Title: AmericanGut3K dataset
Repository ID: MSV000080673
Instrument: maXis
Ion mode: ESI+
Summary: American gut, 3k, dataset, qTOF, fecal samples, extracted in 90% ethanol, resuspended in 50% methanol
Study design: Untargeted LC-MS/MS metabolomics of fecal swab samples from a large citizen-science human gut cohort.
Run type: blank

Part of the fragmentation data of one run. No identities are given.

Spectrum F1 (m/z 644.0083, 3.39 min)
MZ	RA
167.9651	3
176.0565	4
177.9802	5
219.0013	3
232.9220	4
292.8588	4
316.9699	3
321.0744	4
330.9676	3
375.9944	4
445.0197	3
473.1495	3
564.2761	5
582.0146	7
592.8708	3
602.0254	19
603.0344	5
607.0440	3
623.8505	4
640.9973	32
641.4996	12
644.0090	100

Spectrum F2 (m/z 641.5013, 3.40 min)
MZ	RA
120.9739	44
205.0345	44
232.9087	37
289.0401	44
289.9318	39
319.9939	42
353.9106	61
360.7534	46
371.9547	33
500.9494	39
501.0008	44
515.4051	58
517.9212	53
518.0204	91
540.0369	47
547.0735	39
602.0330	100
603.9254	42
614.7985	42
619.9608	42
622.0368	33
641.5086	77

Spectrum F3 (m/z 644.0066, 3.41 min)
MZ	RA
254.0510	9
272.0223	7
274.9319	6
279.0270	9
284.9592	9
304.8905	8
384.1345	8
397.0711	6
415.9820	7
451.8969	7
455.9944	8
469.8986	6
513.9735	8
518.0126	7
574.4142	7
600.9610	6
602.0207	11
609.3987	8
637.9540	8
640.9368	15
641.0032	22
644.0156	100

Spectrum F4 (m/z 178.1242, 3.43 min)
MZ	RA
91.0557	5
117.0003	8
119.0500	36
120.0506	8
128.9501	5
135.9233	4
154.9367	6
159.0078	13
159.1090	7
161.0925	5
178.1213	100

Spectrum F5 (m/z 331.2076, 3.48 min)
MZ	RA
146.1099	3
152.9948	2
160.9605	2
204.9677	3
207.1305	2
217.1401	4
227.1990	2
229.8907	2
243.0902	2
244.9541	2
245.9308	3
257.1090	3
279.1104	3
286.9490	3
290.9761	4
293.0975	2
298.9776	2
311.8957	3
329.0624	5
329.1911	15
331.2099	100

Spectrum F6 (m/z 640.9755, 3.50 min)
MZ	RA
170.9723	34
227.0884	29
308.0003	33
334.7791	30
337.0261	32
344.4081	30
400.6991	25
448.1291	28
452.9730	28
487.0362	36
492.5803	28
497.9897	28
503.0357	36
506.5910	34
517.9907	30
522.8841	26
572.2285	40
581.9979	29
586.7202	36
602.0224	100
612.5176	29
617.9639	33

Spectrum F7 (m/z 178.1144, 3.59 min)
MZ	RA
91.0531	30
98.9899	20
116.0019	23
118.8752	18
119.0488	100
149.0121	20
150.0114	28
159.0067	51
159.9991	31

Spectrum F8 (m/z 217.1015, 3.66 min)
MZ	RA
87.0454	6
110.0343	10
132.9402	6
133.9191	5
134.9576	4
135.9221	6
136.9314	7
165.1259	6
166.9420	10
172.0668	10
175.0026	6
181.1220	4
194.9449	7
194.9856	8
195.0148	5
211.0261	6
217.1051	100

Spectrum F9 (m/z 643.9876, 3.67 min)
MZ	RA
207.9183	15
261.0122	21
278.9459	15
302.8625	16
330.9897	15
337.0040	15
355.7692	16
379.8761	16
380.8999	19
432.0181	18
499.0465	16
499.9881	27
500.8951	22
560.4939	19
572.1515	22
602.0287	57
617.9059	21
617.9783	18
620.9960	18
637.9711	25
641.0132	100
641.5079	54

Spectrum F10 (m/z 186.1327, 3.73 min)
MZ	RA
89.0400	7
93.0354	7
105.9355	7
126.0561	9
126.0927	5
127.0967	25
134.9633	5
139.0806	5
143.9968	6
145.1025	28
147.1058	7
153.0892	9
159.9682	6
162.1055	10
163.0277	8
163.1160	100
164.1222	17
177.0210	12
178.0244	10
181.1277	20
181.9474	13
186.1309	23

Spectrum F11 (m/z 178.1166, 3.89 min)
MZ	RA
91.0546	100
119.0468	47
141.9836	14

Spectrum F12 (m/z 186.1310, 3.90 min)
MZ	RA
75.0263	11
77.0047	7
78.1060	6
79.0199	9
93.0355	10
99.0412	5
99.0626	9
121.0106	5
121.0621	4
127.0940	20
128.9379	6
132.1150	5
135.9424	5
145.1037	25
161.9649	5
163.0060	6
163.1134	100
163.9404	17
164.1152	19
168.1289	6
181.1246	37
186.1286	9

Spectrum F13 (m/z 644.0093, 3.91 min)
MZ	RA
87.0457	4
115.0380	6
243.9708	4
315.9436	5
321.0560	4
322.9119	4
336.9713	4
341.9816	6
347.2300	4
411.1650	4
430.4980	5
440.9667	4
468.2736	4
517.1078	5
525.1869	5
556.1921	6
596.9581	5
602.0368	16
603.0320	7
641.0026	10
641.9352	5
644.0119	100

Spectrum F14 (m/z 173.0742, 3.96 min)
MZ	RA
81.0689	6
86.0967	9
113.9421	12
130.0216	9
131.9305	8
132.0037	5
149.9114	6
149.9395	6
150.0023	6
155.1406	7
173.0782	100

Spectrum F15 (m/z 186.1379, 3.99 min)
MZ	RA
75.0231	7
77.0067	5
79.0255	3
89.0405	10
102.9664	3
107.0494	4
114.9669	5
117.9740	4
127.0953	12
133.1033	4
145.1053	21
161.9653	3
163.0002	4
163.1129	100
164.1166	7
167.0202	3
174.9691	5
181.1230	10
181.9577	4

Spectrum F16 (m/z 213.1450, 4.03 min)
MZ	RA
91.0532	5
102.9690	5
139.0111	5
173.9138	5
183.0212	4
194.1174	4
195.1162	6
196.1095	4
200.0996	5
213.1445	100

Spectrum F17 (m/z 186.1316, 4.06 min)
MZ	RA
75.0247	5
77.0021	3
89.0401	4
97.9673	4
107.0494	4
121.0676	3
126.0844	3
127.0712	3
127.0942	15
142.1200	3
144.9924	3
145.1026	18
155.9776	3
157.9797	3
163.1147	100
164.1131	9
165.1133	2
166.1209	3
177.0217	3
181.1217	27
181.9495	3
186.1298	9

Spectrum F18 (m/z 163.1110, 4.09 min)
MZ	RA
86.0033	77
109.0139	60
127.0921	48
128.0493	56
131.0268	81
136.9323	40
137.0531	100
139.9830	44
140.0561	56
151.0510	69
151.0692	62
160.0705	58

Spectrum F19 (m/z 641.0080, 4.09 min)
MZ	RA
118.9153	22
137.0553	24
161.0206	21
228.9654	27
243.9308	26
309.9702	33
365.1069	29
445.1966	32
458.8749	22
460.9515	26
474.5377	36
517.9932	22
542.0215	23
557.0981	27
558.9388	29
562.9016	31
578.6951	26
582.0174	37
601.9809	23
602.0264	51
603.0208	24
641.0040	100

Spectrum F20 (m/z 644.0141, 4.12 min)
MZ	RA
164.9209	5
221.0236	3
327.1385	5
327.2947	4
329.8561	4
347.9875	4
359.2462	4
419.0336	4
466.9741	3
467.0107	4
467.2285	3
491.9922	4
495.0729	4
501.9893	3
520.0120	4
530.7974	4
563.6692	4
595.9896	6
641.0054	16
641.0519	5
641.5046	7
644.0074	100

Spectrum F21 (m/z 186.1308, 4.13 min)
MZ	RA
75.0275	9
79.0208	4
80.0194	3
84.9621	6
93.0338	3
94.0288	4
97.0449	4
99.0632	5
102.9697	3
121.0596	3
126.9635	4
127.0924	11
129.0995	3
145.1035	31
146.1035	7
157.1217	4
163.0547	3
163.1148	100
164.1132	11
181.1263	27
181.9447	4
186.1317	14

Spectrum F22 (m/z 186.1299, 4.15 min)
MZ	RA
75.0106	6
91.9538	4
93.0381	4
95.0140	4
107.0529	4
115.9997	4
120.0502	4
127.0425	4
127.0947	27
128.0928	5
133.9579	4
135.0804	4
143.9605	5
145.1049	18
145.9272	4
146.1082	8
158.0112	4
159.0025	4
163.1146	100
164.1156	9
181.1240	23
186.1259	8

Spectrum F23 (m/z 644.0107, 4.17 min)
MZ	RA
132.8849	6
162.9116	9
165.9492	9
199.1294	9
219.0009	7
308.0860	7
328.8718	7
379.8038	9
459.7134	8
476.9637	7
488.9099	8
497.8904	10
539.9920	8
562.0051	7
582.0190	12
598.9666	7
602.0245	15
628.7385	7
641.0024	22
641.3121	8
641.5136	11
644.0125	100

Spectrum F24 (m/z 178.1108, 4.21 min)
MZ	RA
91.0520	55
119.0478	100
121.0614	26
137.1026	49
148.8966	29
159.0075	74
167.0210	44
167.9210	27

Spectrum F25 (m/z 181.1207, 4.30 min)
MZ	RA
102.9705	5
121.0984	11
125.9574	11
135.1183	10
139.9646	15
141.9605	8
159.9723	8
168.0547	10
170.9554	8
181.1226	100

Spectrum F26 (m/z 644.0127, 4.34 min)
MZ	RA
252.9471	6
268.9315	5
285.9319	5
333.9384	8
339.3909	7
373.1814	6
456.0049	7
482.7916	5
497.4619	7
502.9802	7
503.5627	8
512.9695	6
516.5963	6
602.0242	17
602.1616	6
616.0716	10
622.0544	6
622.9130	7
626.0131	6
640.9988	43
641.4970	13
644.0095	100

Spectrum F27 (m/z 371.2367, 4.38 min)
MZ	RA
112.1163	25
136.9827	21
141.0932	27
149.1307	21
183.0966	22
185.1016	25
200.0284	28
207.0508	20
242.9345	27
252.9301	21
260.0576	25
271.9388	23
275.1500	24
295.1017	30
297.9936	35
313.9443	22
329.0003	27
339.6674	21
349.0033	94
351.9630	28
353.2160	27
371.2407	100

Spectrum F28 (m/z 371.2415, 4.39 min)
MZ	RA
101.0605	26
127.9447	23
199.8729	22
213.1490	18
217.1279	20
246.9190	20
247.9964	21
268.9846	20
285.9254	20
291.0900	19
295.1302	18
309.2276	20
319.7297	33
327.9986	23
330.2966	20
333.0116	28
337.2184	20
347.9609	24
349.0055	65
359.2576	19
360.0036	18
371.2426	100

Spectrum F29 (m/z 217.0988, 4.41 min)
MZ	RA
80.9478	91
140.9959	73
163.2132	48
174.1843	79
177.0209	67
179.9553	100
194.9562	97
199.0335	61
213.9989	58

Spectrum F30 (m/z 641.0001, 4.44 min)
MZ	RA
80.9448	37
140.9924	50
178.9046	41
213.9762	46
276.2075	56
318.8954	31
349.9653	34
360.0502	31
385.0632	41
422.9278	37
433.0191	37
435.1832	41
519.0281	40
556.5526	46
571.2020	60
575.0721	32
582.0051	32
591.3658	47
597.8935	34
601.9522	44
628.5577	46
641.0030	100
